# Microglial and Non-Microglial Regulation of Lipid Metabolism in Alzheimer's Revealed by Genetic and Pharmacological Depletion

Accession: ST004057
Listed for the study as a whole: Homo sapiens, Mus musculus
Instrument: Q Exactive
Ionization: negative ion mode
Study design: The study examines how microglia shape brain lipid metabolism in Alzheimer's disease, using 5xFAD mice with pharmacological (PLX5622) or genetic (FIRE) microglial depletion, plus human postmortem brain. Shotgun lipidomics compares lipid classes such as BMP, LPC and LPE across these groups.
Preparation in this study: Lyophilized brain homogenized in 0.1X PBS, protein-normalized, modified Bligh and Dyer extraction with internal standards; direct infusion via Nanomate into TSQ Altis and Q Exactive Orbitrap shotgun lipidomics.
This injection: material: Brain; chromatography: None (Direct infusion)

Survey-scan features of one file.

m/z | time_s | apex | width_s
608.949 | 115 | 3.2e4 | 6
820.538 | 115 | 3.0e4 | 4
776.477 | 115 | 2.9e4 | 5
768.953 | 115 | 2.9e4 | 6
879.497 | 115 | 2.9e4 | 9
877.668 | 115 | 2.6e4 | 7
768.512 | 116 | 5.4e4 | 3
715.564 | 116 | 2.3e4 | 9
842.586 | 116 | 3.9e4 | 12
790.592 | 116 | 3.8e4 | 14
850.519 | 116 | 3.2e4 | 4
849.656 | 117 | 7.2e4 | 13
658.523 | 117 | 5.5e4 | 9
871.558 | 117 | 4.2e4 | 12
904.513 | 117 | 4.0e4 | 7
826.347 | 117 | 3.5e4 | 4
904.443 | 117 | 3.4e4 | 3
781.557 | 117 | 3.4e4 | 5
908.636 | 117 | 3.4e4 | 15
821.933 | 117 | 3.4e4 | 6
829.530 | 117 | 3.2e4 | 4
751.425 | 117 | 3.1e4 | 5
780.408 | 117 | 3.1e4 | 11
702.541 | 117 | 3.0e4 | 6
807.570 | 117 | 2.4e4 | 4
944.506 | 117 | 2.4e4 | 3
780.512 | 117 | 7.2e4 | 12
852.523 | 117 | 2.0e4 | 9
721.499 | 117 | 1.7e4 | 4
760.582 | 118 | 2.4e4 | 6
740.513 | 118 | 1.5e4 | 5
560.399 | 118 | 2.5e4 | 4
880.608 | 119 | 2.8e4 | 5
873.592 | 119 | 1.4e4 | 5
642.942 | 120 | 7.8e4 | 3
792.933 | 120 | 7.7e4 | 3
527.348 | 120 | 5.2e4 | 6
975.917 | 120 | 4.8e4 | 4
906.439 | 120 | 3.3e4 | 8
847.501 | 120 | 2.9e4 | 4
